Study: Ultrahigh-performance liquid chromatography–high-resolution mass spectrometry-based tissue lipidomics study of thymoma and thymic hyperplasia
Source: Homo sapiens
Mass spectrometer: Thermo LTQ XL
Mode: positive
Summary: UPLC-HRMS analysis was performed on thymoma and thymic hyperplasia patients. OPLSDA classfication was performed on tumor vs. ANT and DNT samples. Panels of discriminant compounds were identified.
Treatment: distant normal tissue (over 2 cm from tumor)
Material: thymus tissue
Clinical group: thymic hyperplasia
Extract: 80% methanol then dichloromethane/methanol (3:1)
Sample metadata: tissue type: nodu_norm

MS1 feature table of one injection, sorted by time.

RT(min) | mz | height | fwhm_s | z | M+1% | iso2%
1.43 | 429.418 | 3.4e3 | 23 | - | - | -
1.45 | 744.431 | 1.0e4 | 7 | 1 | 44 | -
1.45 | 102.126 | 6.9e3 | 6 | - | - | -
1.45 | 681.493 | 6.8e3 | 11 | 2 | 77 | -
1.47 | 368.425 | 2.7e4 | 9 | 1 | 19 | -
1.47 | 716.399 | 1.0e4 | 9 | 1 | 43 | -
1.47 | 139.050 | 4.4e3 | 12 | - | - | -
1.47 | 704.016 | 2.7e3 | 5 | - | - | -
1.49 | 164.128 | 2.1e4 | 14 | - | - | -
1.49 | 659.481 | 7.6e3 | 9 | 2 | 48 | -
1.49 | 231.116 | 4.8e3 | 35 | - | - | -
1.49 | 117.138 | 4.4e3 | 75 | - | - | -
1.49 | 659.982 | 3.8e3 | 6 | 2 | 85 | -
1.49 | 452.383 | 2.8e3 | 11 | - | - | -
1.50 | 637.468 | 5.3e3 | 11 | 2 | 114 | -
1.50 | 383.399 | 3.3e3 | 9 | - | - | -
1.50 | 429.391 | 3.2e3 | 23 | - | - | -
1.52 | 314.269 | 2.9e3 | 20 | - | - | -
1.54 | 324.326 | 2.1e4 | 7 | 1 | 13 | -
1.54 | 710.585 | 1.1e4 | 7 | 1 | 45 | -
1.54 | 500.466 | 5.0e3 | 10 | - | - | -
1.54 | 287.074 | 2.9e3 | 46 | - | - | -
1.54 | 158.118 | 2.9e3 | 12 | - | - | -
1.56 | 615.454 | 5.4e3 | 14 | 2 | 74 | -
1.56 | 447.324 | 3.7e3 | 9 | - | - | -
1.58 | 565.566 | 2.0e4 | 6 | 1 | 41 | -
1.58 | 621.628 | 1.0e4 | 5 | 1 | 25 | -
1.58 | 668.561 | 3.1e3 | 4 | - | - | -
1.59 | 567.582 | 4.6e4 | 5 | 1 | 28 | -
1.59 | 301.321 | 8.6e3 | 6 | - | - | -
1.59 | 426.393 | 7.6e3 | 6 | - | - | -
1.59 | 368.352 | 5.0e3 | 7 | - | - | -
1.59 | 694.574 | 3.9e3 | 6 | 1 | 31 | -
1.59 | 368.247 | 3.6e3 | 9 | - | - | -
1.59 | 711.598 | 2.9e3 | 7 | - | - | -
1.61 | 591.582 | 2.5e4 | 9 | 1 | 30 | -
1.61 | 332.292 | 6.0e3 | 6 | - | - | -
1.61 | 549.408 | 4.5e3 | 12 | - | - | -
1.61 | 460.320 | 3.7e3 | 13 | - | - | -
1.61 | 428.336 | 3.7e3 | 22 | - | - | -
1.61 | 472.392 | 3.0e3 | 12 | - | - | -
1.61 | 473.315 | 2.9e3 | 5 | - | - | -
1.63 | 327.337 | 3.5e4 | 7 | 1 | 11 | -
1.63 | 647.645 | 1.7e4 | 15 | - | - | -
1.63 | 340.394 | 1.4e4 | 6 | 1 | 19 | -
1.63 | 571.428 | 6.4e3 | 11 | - | - | -
1.63 | 394.262 | 6.4e3 | 9 | - | - | -
1.63 | 547.457 | 6.1e3 | 5 | - | - | -
1.63 | 429.335 | 4.0e3 | 6 | - | - | -
1.63 | 279.094 | 3.3e3 | 28 | - | - | -
1.65 | 638.336 | 1.2e4 | 7 | 1 | 40 | -
1.65 | 483.299 | 2.7e3 | 9 | - | - | -
1.66 | 392.287 | 3.2e4 | 19 | 1 | 7 | -
1.66 | 666.367 | 1.3e4 | 9 | 1 | 47 | -
1.66 | 486.335 | 3.5e3 | 14 | - | - | -
1.66 | 388.253 | 2.7e3 | 75 | - | - | -
1.68 | 355.368 | 1.3e4 | 24 | - | - | -
1.68 | 198.274 | 7.7e3 | 22 | - | - | -
1.68 | 549.415 | 3.6e3 | 7 | 2 | 69 | -
1.68 | 300.202 | 3.1e3 | 52 | - | - | -
1.70 | 288.269 | 1.2e4 | 6 | - | - | -
1.70 | 382.440 | 8.1e3 | 10 | 1 | 28 | -
1.70 | 413.265 | 7.7e3 | 15 | - | - | -
1.70 | 200.147 | 4.7e3 | 15 | - | - | -
1.72 | 274.018 | 4.4e3 | 9 | - | - | -
1.72 | 484.399 | 3.7e3 | 8 | - | - | -
1.72 | 166.086 | 3.0e3 | 18 | - | - | -
1.73 | 645.628 | 9.6e3 | 7 | 1 | 42 | -
1.73 | 100.112 | 8.5e3 | 27 | - | - | -
1.73 | 490.424 | 2.7e3 | 16 | - | - | -
1.75 | 497.315 | 4.8e3 | 11 | 1 | 35 | -
1.75 | 353.352 | 3.6e3 | 12 | - | - | -
1.75 | 273.494 | 3.2e3 | 22 | - | - | -
1.75 | 371.315 | 2.8e3 | 10 | - | - | -
1.77 | 416.372 | 4.8e3 | 7 | - | - | -
1.77 | 424.414 | 3.5e3 | 7 | - | - | -
1.77 | 384.333 | 2.9e3 | 5 | - | - | -
1.79 | 326.342 | 4.4e4 | 10 | 1 | 13 | -
1.79 | 336.312 | 4.1e3 | 11 | - | - | -
1.79 | 381.383 | 3.9e3 | 14 | - | - | -
1.79 | 232.050 | 3.3e3 | 40 | - | - | -
1.79 | 314.269 | 2.7e3 | 39 | - | - | -
1.80 | 648.647 | 6.4e3 | 17 | - | - | -
1.80 | 384.336 | 5.0e3 | 28 | - | - | -
1.80 | 652.565 | 3.3e3 | 21 | - | - | -
1.82 | 686.586 | 1.5e4 | 10 | 1 | 45 | -
1.82 | 267.765 | 3.5e3 | 10 | - | - | -
1.84 | 678.580 | 6.0e3 | 13 | 1 | 57 | -
1.88 | 110.008 | 2.8e3 | 37 | - | - | -
1.90 | 368.425 | 3.0e4 | 11 | 1 | 16 | -
1.90 | 712.601 | 7.6e3 | 9 | - | - | -
1.90 | 518.172 | 5.2e3 | 8 | - | - | -
1.90 | 168.123 | 4.9e3 | 50 | - | - | -
1.90 | 546.521 | 3.3e3 | 9 | - | - | -
1.90 | 948.719 | 2.9e3 | 12 | - | - | -
1.91 | 113.107 | 4.2e4 | 182 | - | - | -
1.91 | 407.385 | 1.4e4 | 5 | 1 | 18 | -
1.91 | 713.605 | 5.8e3 | 8 | - | - | -
1.91 | 200.145 | 4.7e3 | 33 | - | - | -
1.91 | 904.691 | 2.9e3 | 7 | - | - | -
1.93 | 434.304 | 6.7e3 | 9 | - | - | -
1.93 | 396.456 | 4.1e3 | 21 | - | - | -
1.93 | 429.396 | 3.7e3 | 11 | - | - | -
1.95 | 174.128 | 5.9e3 | 71 | - | - | -
1.95 | 429.369 | 3.0e3 | 9 | - | - | -
1.95 | 213.018 | 2.9e3 | 47 | - | - | -
1.97 | 473.316 | 3.5e3 | 10 | - | - | -
1.99 | 518.375 | 3.7e4 | 7 | 1 | 25 | -
2.01 | 934.639 | 1.5e4 | 8 | 1 | 53 | 21
2.01 | 490.343 | 1.3e4 | 7 | 1 | 25 | -
2.01 | 187.047 | 4.7e3 | 50 | - | - | -
2.01 | 429.361 | 3.3e3 | 20 | - | - | -
2.02 | 110.060 | 7.3e3 | 30 | - | - | -
2.02 | 962.670 | 7.0e3 | 10 | 1 | 77 | -
2.02 | 566.174 | 5.0e3 | 10 | - | - | -
2.08 | 422.398 | 6.7e3 | 7 | - | - | -
2.08 | 126.055 | 6.1e3 | 49 | - | - | -
2.08 | 161.071 | 4.9e3 | 11 | - | - | -
2.08 | 296.186 | 3.1e3 | 46 | - | - | -
2.08 | 152.947 | 2.7e3 | 62 | - | - | -
2.10 | 130.159 | 3.1e4 | 320 | - | - | -
2.10 | 198.279 | 6.6e3 | 4 | - | - | -
2.10 | 129.102 | 3.6e3 | 62 | - | - | -
2.10 | 462.429 | 3.1e3 | 12 | - | - | -
2.11 | 238.144 | 2.8e4 | 325 | - | - | -
2.11 | 141.113 | 4.4e3 | 47 | - | - | -
2.11 | 212.149 | 3.4e3 | 130 | - | - | -
2.13 | 436.414 | 2.1e4 | 8 | 1 | 21 | -
2.13 | 231.116 | 4.2e3 | 16 | - | - | -
2.15 | 151.035 | 2.1e4 | 75 | - | - | -
2.15 | 198.275 | 6.4e3 | 12 | - | - | -
2.15 | 338.334 | 3.4e3 | 11 | - | - | -
2.15 | 145.017 | 3.3e3 | 62 | - | - | -
2.17 | 495.487 | 4.6e3 | 10 | 1 | 52 | -
2.17 | 268.076 | 3.7e3 | 19 | - | - | -
2.17 | 144.982 | 3.3e3 | 47 | - | - | -
2.17 | 324.326 | 2.9e3 | 11 | - | - | -
2.19 | 586.467 | 3.3e3 | 11 | 1 | 46 | -
2.21 | 340.357 | 2.3e4 | 9 | 1 | 16 | -
2.22 | 200.140 | 4.8e3 | 4 | - | - | -
2.26 | 384.336 | 6.0e3 | 30 | - | - | -
2.26 | 371.399 | 3.9e3 | 9 | - | - | -
2.26 | 146.117 | 3.3e3 | 31 | - | - | -
2.26 | 662.568 | 3.3e3 | 10 | - | - | -
2.26 | 662.615 | 2.8e3 | 11 | - | - | -
2.28 | 223.149 | 1.2e4 | 326 | - | - | -
2.28 | 429.415 | 6.7e3 | 11 | - | - | -
2.28 | 429.396 | 5.7e3 | 8 | 1 | 31 | -
2.30 | 255.944 | 2.9e3 | 14 | - | - | -
2.33 | 429.419 | 4.9e3 | 20 | - | - | -
2.35 | 410.317 | 1.5e4 | 9 | 1 | 27 | -
2.35 | 142.026 | 5.5e3 | 33 | - | - | -
2.37 | 171.992 | 9.7e3 | 76 | - | - | -
2.37 | 168.016 | 4.3e3 | 29 | - | - | -
2.37 | 115.086 | 2.8e3 | 5 | - | - | -
2.39 | 485.466 | 3.4e3 | 13 | - | - | -
2.41 | 273.254 | 9.7e3 | 50 | - | - | -
2.43 | 516.425 | 1.0e4 | 10 | 1 | 22 | -
2.43 | 109.076 | 9.5e3 | 142 | - | - | -
2.43 | 198.272 | 7.1e3 | 7 | - | - | -
2.43 | 324.217 | 6.6e3 | 43 | - | - | -
2.43 | 144.102 | 6.5e3 | 43 | - | - | -
2.43 | 460.268 | 6.3e3 | 18 | - | - | -
2.43 | 200.144 | 4.5e3 | 9 | - | - | -
2.43 | 151.096 | 4.2e3 | 21 | - | - | -
2.45 | 429.365 | 3.5e3 | 18 | - | - | -
2.46 | 172.133 | 7.4e3 | 48 | - | - | -
2.46 | 429.392 | 5.3e3 | 7 | - | - | -
2.46 | 180.102 | 4.0e3 | 12 | - | - | -
2.48 | 352.357 | 1.4e4 | 8 | 1 | 16 | -
2.48 | 184.073 | 1.3e4 | 55 | - | - | -
2.48 | 457.435 | 1.3e4 | 31 | - | - | -
2.48 | 452.383 | 5.7e3 | 17 | - | - | -
2.48 | 596.508 | 2.8e3 | 8 | - | - | -
2.50 | 205.086 | 4.5e3 | 20 | - | - | -
2.52 | 410.471 | 1.3e4 | 20 | 1 | 25 | -
2.54 | 528.497 | 3.5e3 | 26 | - | - | -
2.57 | 384.330 | 4.2e3 | 13 | - | - | -
2.59 | 340.321 | 5.8e3 | 5 | - | - | -
2.59 | 366.322 | 2.9e3 | 11 | - | - | -
2.61 | 649.660 | 2.5e4 | 6 | 1 | 36 | 7
2.61 | 422.294 | 1.8e4 | 9 | 1 | 18 | -
2.61 | 500.423 | 5.3e3 | 8 | - | - | -
2.61 | 200.138 | 4.4e3 | 17 | - | - | -
2.61 | 385.341 | 3.2e3 | 20 | - | - | -
2.61 | 384.324 | 2.9e3 | 14 | - | - | -
2.61 | 406.316 | 2.9e3 | 4 | - | - | -
2.63 | 312.326 | 1.3e4 | 8 | - | - | -
2.63 | 514.367 | 9.3e3 | 10 | 1 | 30 | -
2.63 | 360.323 | 8.6e3 | 10 | 1 | 21 | -
2.63 | 198.279 | 7.1e3 | 23 | - | - | -
2.63 | 488.393 | 4.9e3 | 22 | - | - | -
2.63 | 528.419 | 3.9e3 | 9 | - | - | -
2.63 | 697.657 | 3.3e3 | 8 | - | - | -
2.63 | 800.546 | 2.7e3 | 13 | - | - | -
2.65 | 588.289 | 4.8e3 | 10 | - | - | -
2.65 | 429.371 | 3.6e3 | 10 | - | - | -
2.65 | 675.643 | 3.4e3 | 9 | - | - | -
2.66 | 650.586 | 3.4e3 | 11 | - | - | -
2.68 | 195.123 | 6.5e3 | 150 | - | - | -
2.68 | 218.061 | 4.3e3 | 10 | - | - | -
2.68 | 398.344 | 2.8e3 | 9 | - | - | -
2.70 | 429.375 | 4.0e3 | 8 | - | - | -
2.74 | 354.373 | 4.3e4 | 9 | 1 | 11 | -
2.75 | 100.075 | 4.3e3 | 32 | - | - | -
2.75 | 384.364 | 3.2e3 | 32 | - | - | -
2.77 | 682.612 | 3.0e4 | 9 | 1 | 34 | 15
2.77 | 429.383 | 3.5e3 | 10 | - | - | -
2.79 | 225.149 | 7.3e3 | 73 | - | - | -
2.79 | 231.971 | 6.4e3 | 161 | - | - | -
2.81 | 429.389 | 4.7e3 | 19 | - | - | -
2.81 | 209.097 | 3.5e3 | 9 | - | - | -
2.81 | 714.618 | 2.9e3 | 12 | - | - | -
2.83 | 209.097 | 4.1e3 | 20 | - | - | -
2.83 | 384.324 | 3.7e3 | 61 | - | - | -
2.83 | 256.176 | 3.6e3 | 48 | - | - | -
2.83 | 128.070 | 3.2e3 | 31 | - | - | -
2.85 | 670.467 | 1.1e4 | 11 | 1 | 49 | -
2.86 | 642.435 | 9.4e3 | 11 | 1 | 49 | -
2.86 | 378.373 | 3.1e3 | 11 | - | - | -
2.88 | 384.357 | 9.9e3 | 46 | 1 | 17 | -
2.88 | 385.342 | 3.7e3 | 12 | - | - | -
2.90 | 115.123 | 3.6e4 | 319 | - | - | -
2.90 | 424.333 | 9.4e3 | 10 | 1 | 29 | -
2.90 | 198.281 | 7.4e3 | 28 | - | - | -
2.90 | 464.430 | 3.1e3 | 7 | - | - | -
2.92 | 259.966 | 7.5e3 | 158 | - | - | -
2.94 | 200.140 | 4.6e3 | 7 | - | - | -
2.96 | 429.390 | 4.6e3 | 13 | - | - | -
2.96 | 698.497 | 4.3e3 | 12 | 1 | 52 | -
2.96 | 152.070 | 4.1e3 | 69 | - | - | -
2.96 | 385.340 | 3.4e3 | 15 | - | - | -
2.96 | 468.476 | 3.2e3 | 9 | - | - | -
2.97 | 166.086 | 3.7e3 | 9 | - | - | -
2.99 | 200.142 | 4.4e3 | 17 | - | - | -
3.01 | 340.357 | 3.6e4 | 7 | 1 | 12 | -
3.01 | 104.070 | 9.6e3 | 113 | - | - | -
3.01 | 488.393 | 7.7e3 | 10 | 1 | 29 | -
3.03 | 384.334 | 9.0e3 | 9 | - | - | -
3.03 | 158.117 | 3.0e3 | 15 | - | - | -
3.05 | 516.425 | 1.5e4 | 9 | 1 | 28 | -
3.05 | 429.419 | 5.7e3 | 24 | - | - | -
3.05 | 547.518 | 3.1e3 | 9 | 1 | 48 | -
3.05 | 145.017 | 3.1e3 | 80 | - | - | -
3.05 | 158.118 | 3.0e3 | 6 | - | - | -
3.05 | 537.505 | 2.7e3 | 34 | - | - | -
3.06 | 134.987 | 8.6e3 | 44 | - | - | -
3.08 | 384.336 | 6.2e3 | 24 | - | - | -
3.08 | 384.331 | 4.1e3 | 18 | - | - | -
3.12 | 265.008 | 1.5e4 | 169 | - | - | -
3.14 | 191.086 | 5.3e3 | 34 | - | - | -
3.19 | 130.086 | 7.0e3 | 48 | - | - | -
3.21 | 536.502 | 6.2e3 | 33 | - | - | -
3.21 | 600.555 | 2.9e3 | 8 | - | - | -
3.23 | 175.163 | 5.8e3 | 89 | - | - | -
3.25 | 384.336 | 7.9e3 | 13 | 1 | 30 | -
3.25 | 570.441 | 3.9e3 | 20 | - | - | -
3.30 | 612.162 | 1.3e4 | 13 | 1 | 46 | 23
3.34 | 200.143 | 5.0e3 | 13 | - | - | -
3.34 | 424.487 | 4.4e3 | 15 | 1 | 44 | -
3.36 | 192.138 | 3.5e3 | 15 | - | - | -
3.38 | 198.276 | 7.1e3 | 4 | - | - | -
3.38 | 664.578 | 5.4e3 | 9 | 1 | 45 | -
3.39 | 339.334 | 2.8e3 | 17 | - | - | -
3.39 | 665.590 | 2.7e3 | 10 | - | - | -
3.43 | 556.529 | 1.6e4 | 11 | 1 | 29 | -
3.43 | 194.060 | 5.1e3 | 84 | - | - | -
3.45 | 338.328 | 4.6e3 | 27 | - | - | -
3.45 | 141.138 | 4.0e3 | 16 | - | - | -
3.45 | 385.339 | 3.7e3 | 37 | - | - | -
3.47 | 384.333 | 5.8e3 | 5 | - | - | -
3.47 | 664.632 | 5.0e3 | 11 | 1 | 39 | -
3.47 | 664.572 | 3.8e3 | 9 | - | - | -
3.48 | 200.146 | 5.9e3 | 9 | - | - | -
3.48 | 194.118 | 5.7e3 | 24 | - | - | -
3.48 | 256.176 | 3.6e3 | 40 | - | - | -
3.48 | 800.563 | 3.2e3 | 46 | - | - | -
3.50 | 103.123 | 3.9e4 | 414 | - | - | -
3.50 | 198.275 | 7.4e3 | 9 | - | - | -
3.50 | 312.017 | 4.3e3 | 74 | - | - | -
3.50 | 160.181 | 3.0e3 | 16 | - | - | -
3.52 | 110.008 | 2.7e3 | 61 | - | - | -
3.52 | 115.086 | 2.7e3 | 29 | - | - | -
3.54 | 384.336 | 9.7e3 | 15 | 1 | 34 | -
3.56 | 181.101 | 3.5e3 | 40 | - | - | -
3.57 | 267.983 | 1.4e4 | 188 | - | - | -
3.61 | 139.050 | 3.0e3 | 9 | - | - | -
3.63 | 670.467 | 3.8e4 | 9 | 1 | 33 | 8
3.63 | 384.336 | 8.3e3 | 17 | - | - | -
3.65 | 125.107 | 3.0e4 | 319 | 1 | 3 | -
3.65 | 198.279 | 5.6e3 | 8 | - | - | -
3.66 | 294.982 | 2.9e3 | 93 | - | - | -
3.68 | 368.389 | 1.4e4 | 11 | - | - | -
3.68 | 200.145 | 4.9e3 | 23 | - | - | -
3.68 | 100.075 | 3.1e3 | 9 | - | - | -
3.70 | 123.091 | 7.6e3 | 19 | - | - | -
3.70 | 356.940 | 3.2e3 | 46 | - | - | -
3.70 | 384.371 | 2.9e3 | 11 | - | - | -
3.74 | 200.146 | 4.6e3 | 8 | - | - | -
3.74 | 151.096 | 3.3e3 | 22 | - | - | -
3.74 | 436.349 | 3.3e3 | 30 | - | - | -
3.76 | 125.071 | 5.2e3 | 39 | - | - | -
3.76 | 442.353 | 4.9e3 | 9 | - | - | -
3.76 | 380.389 | 3.6e3 | 9 | - | - | -
3.79 | 200.148 | 4.1e3 | 11 | - | - | -
3.81 | 429.375 | 5.0e3 | 18 | 1 | 47 | -
3.81 | 338.324 | 3.8e3 | 31 | - | - | -
3.83 | 448.390 | 7.6e3 | 10 | 1 | 29 | -
3.83 | 131.118 | 4.1e3 | 16 | - | - | -
3.86 | 198.278 | 6.8e3 | 7 | - | - | -
3.86 | 161.071 | 3.3e3 | 21 | - | - | -
3.92 | 429.392 | 8.9e3 | 11 | - | - | -
3.92 | 338.334 | 4.7e3 | 51 | - | - | -
3.94 | 476.409 | 2.4e4 | 8 | 1 | 27 | -
3.96 | 431.351 | 1.5e4 | 9 | 1 | 32 | -
3.96 | 113.071 | 2.7e3 | 16 | - | - | -
3.97 | 198.275 | 7.4e3 | 32 | - | - | -
3.99 | 429.369 | 4.1e3 | 17 | - | - | -
3.99 | 102.124 | 2.8e3 | 16 | - | - | -
4.03 | 338.329 | 7.3e3 | 23 | - | - | -
4.03 | 198.272 | 6.6e3 | 11 | - | - | -
4.03 | 429.382 | 5.1e3 | 23 | - | - | -
4.03 | 430.421 | 2.9e3 | 11 | - | - | -
4.04 | 200.141 | 5.2e3 | 14 | - | - | -
4.04 | 360.362 | 3.9e3 | 17 | - | - | -
4.08 | 821.842 | 4.4e3 | 9 | 1 | 69 | -
4.10 | 385.343 | 4.2e3 | 5 | - | - | -
4.10 | 270.207 | 4.1e3 | 10 | - | - | -
4.10 | 512.542 | 3.8e3 | 7 | - | - | -
4.10 | 429.376 | 3.2e3 | 12 | - | - | -
4.10 | 370.295 | 2.7e3 | 14 | - | - | -
4.12 | 368.352 | 5.1e3 | 8 | - | - | -
4.12 | 366.373 | 3.9e3 | 10 | - | - | -
4.12 | 800.559 | 3.2e3 | 24 | - | - | -
4.12 | 146.081 | 3.1e3 | 31 | - | - | -
4.13 | 198.276 | 8.2e3 | 12 | - | - | -
4.13 | 513.520 | 3.5e3 | 9 | - | - | -
4.15 | 384.335 | 1.1e4 | 31 | - | - | -
4.17 | 212.149 | 3.6e3 | 54 | - | - | -
4.17 | 875.576 | 2.8e3 | 32 | - | - | -
4.19 | 236.113 | 4.1e3 | 104 | - | - | -
4.19 | 151.096 | 3.1e3 | 25 | - | - | -
4.20 | 200.144 | 4.9e3 | 13 | - | - | -
4.20 | 470.419 | 2.9e3 | 26 | - | - | -
4.22 | 152.071 | 3.9e3 | 8 | - | - | -
4.24 | 452.384 | 9.9e3 | 114 | - | - | -
4.24 | 198.277 | 8.1e3 | 17 | - | - | -
4.24 | 333.334 | 2.7e3 | 70 | - | - | -
4.26 | 429.423 | 6.3e3 | 14 | - | - | -
4.26 | 385.338 | 3.9e3 | 21 | - | - | -
4.26 | 161.071 | 3.4e3 | 12 | - | - | -
4.26 | 831.549 | 2.8e3 | 34 | - | - | -
4.27 | 512.492 | 4.4e3 | 14 | - | - | -
4.27 | 430.393 | 2.8e3 | 55 | - | - | -
4.29 | 240.181 | 3.1e3 | 45 | - | - | -
4.31 | 429.419 | 1.0e4 | 34 | 1 | 29 | -
4.33 | 152.070 | 4.8e3 | 36 | - | - | -
4.33 | 119.089 | 3.5e3 | 14 | - | - | -
4.34 | 384.371 | 5.4e3 | 9 | - | - | -
4.34 | 804.551 | 4.7e3 | 16 | 1 | 68 | -
4.34 | 401.412 | 3.4e3 | 11 | - | - | -
4.34 | 428.391 | 2.9e3 | 55 | - | - | -
4.36 | 429.384 | 4.4e3 | 15 | - | - | -
4.36 | 384.378 | 3.1e3 | 19 | - | - | -
4.38 | 698.497 | 8.3e3 | 12 | 1 | 39 | -
4.38 | 670.466 | 7.4e3 | 7 | 1 | 51 | -
4.40 | 384.336 | 1.3e4 | 24 | - | - | -
4.40 | 429.394 | 1.0e4 | 28 | - | - | -
4.40 | 966.216 | 3.0e3 | 21 | - | - | -
4.40 | 151.061 | 2.7e3 | 21 | - | - | -
4.42 | 429.395 | 1.4e4 | 22 | - | - | -
4.42 | 368.425 | 8.9e3 | 78 | - | - | -
4.42 | 200.139 | 4.9e3 | 8 | - | - | -
4.42 | 464.518 | 3.1e3 | 26 | - | - | -
4.43 | 384.364 | 6.6e3 | 35 | - | - | -
4.43 | 195.123 | 6.3e3 | 54 | - | - | -
4.43 | 338.332 | 5.5e3 | 40 | - | - | -
4.43 | 455.420 | 2.7e3 | 56 | - | - | -
4.45 | 429.371 | 6.1e3 | 8 | - | - | -
4.45 | 200.141 | 5.5e3 | 15 | - | - | -
4.45 | 144.982 | 2.7e3 | 38 | - | - | -
4.49 | 544.456 | 2.4e4 | 7 | 1 | 28 | -
4.49 | 516.425 | 1.8e4 | 10 | 1 | 21 | -
4.49 | 726.527 | 2.8e3 | 10 | - | - | -
4.50 | 198.273 | 7.9e3 | 18 | - | - | -
4.50 | 402.349 | 4.1e3 | 7 | - | - | -
4.50 | 384.319 | 3.5e3 | 23 | - | - | -
4.50 | 300.202 | 2.9e3 | 16 | - | - | -
4.50 | 966.229 | 2.8e3 | 18 | - | - | -
4.52 | 114.091 | 1.3e4 | 91 | - | - | -
4.52 | 453.387 | 2.9e3 | 74 | - | - | -
4.54 | 457.436 | 4.0e4 | 101 | - | - | -
4.54 | 429.419 | 1.2e4 | 17 | 1 | 25 | -
4.54 | 385.339 | 4.3e3 | 23 | - | - | -
4.54 | 384.323 | 4.3e3 | 27 | - | - | -
4.54 | 385.363 | 3.3e3 | 12 | - | - | -
4.56 | 237.112 | 4.3e3 | 13 | - | - | -
4.57 | 369.428 | 3.3e3 | 23 | - | - | -
4.59 | 384.337 | 1.2e4 | 31 | - | - | -
4.59 | 178.159 | 3.3e3 | 138 | - | - | -
